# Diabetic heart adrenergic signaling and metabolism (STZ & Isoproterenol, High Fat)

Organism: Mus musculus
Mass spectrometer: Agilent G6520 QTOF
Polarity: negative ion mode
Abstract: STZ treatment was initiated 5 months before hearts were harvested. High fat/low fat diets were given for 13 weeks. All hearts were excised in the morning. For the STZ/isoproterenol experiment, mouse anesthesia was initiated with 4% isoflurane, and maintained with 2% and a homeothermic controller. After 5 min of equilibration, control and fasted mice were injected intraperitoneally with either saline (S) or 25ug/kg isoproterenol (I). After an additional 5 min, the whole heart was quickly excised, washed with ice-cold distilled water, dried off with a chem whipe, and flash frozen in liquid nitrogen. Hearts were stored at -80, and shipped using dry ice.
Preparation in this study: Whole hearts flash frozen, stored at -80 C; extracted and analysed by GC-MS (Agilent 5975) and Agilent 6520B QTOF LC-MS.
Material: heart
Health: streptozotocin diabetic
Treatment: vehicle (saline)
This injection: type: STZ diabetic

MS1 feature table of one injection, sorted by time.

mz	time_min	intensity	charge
190.003	11.21	1.1e3	-
187.985	11.22	1.5e3	-
190.006	11.22	8.5e2	-
185.989	11.24	3.4e3	-
896.560	11.24	1.1e3	-
255.974	11.24	9.7e2	-
451.080	11.26	2.8e3	-
747.481	11.26	1.1e3	1
111.015	11.27	1.7e3	-
282.244	11.27	1.3e3	-
152.990	11.27	1.0e3	-
991.934	11.27	8.2e2	-
304.850	11.29	9.9e2	-
470.095	11.29	9.4e2	-
450.082	11.31	9.4e2	-
468.094	11.32	1.1e3	-
469.090	11.34	4.3e3	-
864.552	11.34	1.6e3	-
307.103	11.36	1.6e3	-
519.097	11.37	1.2e3	-
820.449	11.37	8.5e2	1
176.042	11.39	1.3e3	-
421.215	11.39	1.2e3	-
896.570	11.42	1.1e3	-
136.886	11.44	1.1e3	-
888.545	11.44	8.7e2	-
284.259	11.46	1.1e3	-
178.054	11.47	9.7e2	-
819.557	11.47	8.8e2	-
832.564	11.47	8.0e2	-
789.510	11.49	1.9e3	-
699.452	11.49	1.1e3	-
345.079	11.49	9.7e2	-
325.019	11.49	8.8e2	-
231.057	11.50	2.3e3	-
832.552	11.50	9.2e2	1
896.559	11.50	8.3e2	-
131.078	11.52	4.3e3	-
146.042	11.52	2.6e3	-
309.101	11.52	1.4e3	-
253.036	11.52	8.9e2	-
895.571	11.54	3.3e3	-
233.048	11.54	1.3e3	-
405.146	11.54	1.1e3	-
790.518	11.54	8.3e2	-
195.080	11.59	1.9e3	-
232.918	11.59	9.3e2	-
197.802	11.60	1.3e3	-
147.061	11.62	3.1e3	-
195.805	11.62	1.0e3	-
764.494	11.64	1.4e3	-
203.065	11.64	1.1e3	-
325.022	11.65	1.1e3	-
180.926	11.65	1.0e3	-
442.125	11.65	9.2e2	-
247.037	11.67	1.5e3	-
203.060	11.67	1.3e3	-
164.972	11.67	9.2e2	-
187.067	11.69	4.2e3	-
230.003	11.69	8.5e2	-
788.504	11.70	3.5e3	-
766.523	11.72	8.8e2	-
204.081	11.74	2.4e3	-
189.081	11.75	1.4e3	-
249.027	11.75	7.8e2	-
199.798	11.77	8.5e2	-
763.492	11.80	4.3e3	-
230.144	11.80	1.0e3	-
325.028	11.84	1.2e3	-
134.890	11.87	2.3e3	-
208.978	11.89	2.1e3	-
819.549	11.89	8.9e2	-
442.122	11.89	8.6e2	-
886.525	11.89	7.8e2	-
188.973	11.90	1.5e3	-
283.049	11.92	1.0e3	-
110.069	11.92	8.0e2	-
214.860	11.97	8.5e2	-
154.941	11.99	2.0e3	-
246.889	11.99	8.3e2	-
198.890	12.00	8.8e2	-
747.481	12.00	8.2e2	1
262.865	12.02	1.2e3	-
872.470	12.02	1.0e3	-
971.481	12.04	1.1e3	1
775.526	12.04	8.1e2	-
280.837	12.07	7.9e2	-
743.522	12.09	8.7e2	-
485.741	12.09	7.8e2	-
204.906	12.10	3.3e3	-
179.051	12.12	1.1e3	-
872.481	12.12	1.1e3	-
635.193	12.13	1.2e3	-
260.871	12.13	9.8e2	-
172.952	12.15	2.8e3	-
485.239	12.15	7.8e2	-
278.837	12.20	1.5e3	-
872.468	12.20	1.4e3	-
75.006	12.22	1.0e3	-
120.034	12.22	8.7e2	-
233.040	12.23	1.2e3	-
89.021	12.23	8.4e2	-
832.555	12.23	8.3e2	-
246.902	12.23	8.2e2	-
278.049	12.25	2.5e3	-
381.074	12.25	2.4e3	-
233.038	12.25	1.3e3	-
208.958	12.25	8.1e2	-
192.980	12.27	2.3e3	-
238.996	12.27	1.4e3	-
208.953	12.27	9.7e2	-
249.022	12.27	9.3e2	-
380.081	12.27	8.4e2	-
156.998	12.28	3.0e3	-
117.013	12.28	9.8e2	-
203.097	12.32	4.3e3	1
216.091	12.32	1.3e3	-
325.022	12.32	7.9e2	-
896.570	12.32	7.9e2	-
241.052	12.33	2.1e3	-
214.864	12.35	1.3e3	-
310.784	12.35	1.1e3	-
154.924	12.38	2.7e3	-
252.058	12.38	2.7e3	-
248.965	12.38	1.1e3	-
327.222	12.38	1.1e3	-
280.838	12.38	8.9e2	-
165.034	12.42	1.1e3	-
336.798	12.42	9.3e2	-
284.259	12.42	8.6e2	-
171.001	12.43	1.1e3	-
180.946	12.43	1.1e3	-
282.991	12.43	1.0e3	-
156.906	12.43	1.0e3	-
230.910	12.43	8.3e2	-
519.100	12.43	8.1e2	-
110.895	12.45	3.7e3	-
350.777	12.45	1.1e3	-
304.768	12.45	1.1e3	-
288.794	12.45	9.7e2	-
378.093	12.47	1.6e3	-
270.835	12.47	9.8e2	-
262.865	12.48	9.3e2	-
230.906	12.48	9.1e2	-
345.081	12.48	8.0e2	-
228.840	12.50	1.1e3	-
112.892	12.50	9.1e2	-
923.481	12.50	8.3e2	-
188.897	12.52	1.2e3	-
635.192	12.52	1.1e3	-
487.263	12.52	8.7e2	-
306.764	12.52	8.4e2	-
179.049	12.57	3.9e3	-
325.017	12.57	1.0e3	-
470.243	12.57	9.0e2	-
288.796	12.57	8.4e2	-
435.903	12.57	8.3e2	-
324.006	12.58	3.5e3	-
233.976	12.58	2.9e3	-
154.937	12.58	2.4e3	-
384.024	12.58	2.2e3	-
187.994	12.58	1.7e3	-
489.262	12.58	9.9e2	-
359.983	12.60	4.4e3	1
308.033	12.60	2.4e3	-
203.967	12.60	1.9e3	-
280.835	12.60	9.8e2	-
94.977	12.60	9.7e2	-
419.930	12.60	8.0e2	-
248.966	12.62	1.2e3	-
274.046	12.62	1.0e3	-
230.837	12.63	1.4e3	-
219.023	12.63	1.3e3	-
192.952	12.63	9.2e2	-
873.470	12.63	8.2e2	-
154.910	12.65	3.3e3	-
307.058	12.65	1.8e3	-
196.918	12.65	8.5e2	-
352.773	12.67	1.6e3	-
260.872	12.67	1.2e3	-
286.800	12.67	1.1e3	-
215.026	12.67	9.9e2	-
278.839	12.68	2.1e3	-
114.921	12.68	1.5e3	-
146.095	12.68	1.0e3	-
288.796	12.68	9.8e2	-
410.735	12.70	7.8e2	-
165.035	12.72	2.9e3	-
214.862	12.72	1.1e3	-
134.930	12.72	8.0e2	-
318.847	12.73	9.8e2	-
490.680	12.73	9.4e2	-
873.466	12.73	9.3e2	-
354.768	12.73	8.8e2	-
212.868	12.75	1.4e3	-
108.898	12.76	4.3e3	-
862.508	12.76	1.2e3	-
270.841	12.76	1.2e3	-
111.014	12.76	9.6e2	-
188.898	12.78	1.7e3	-
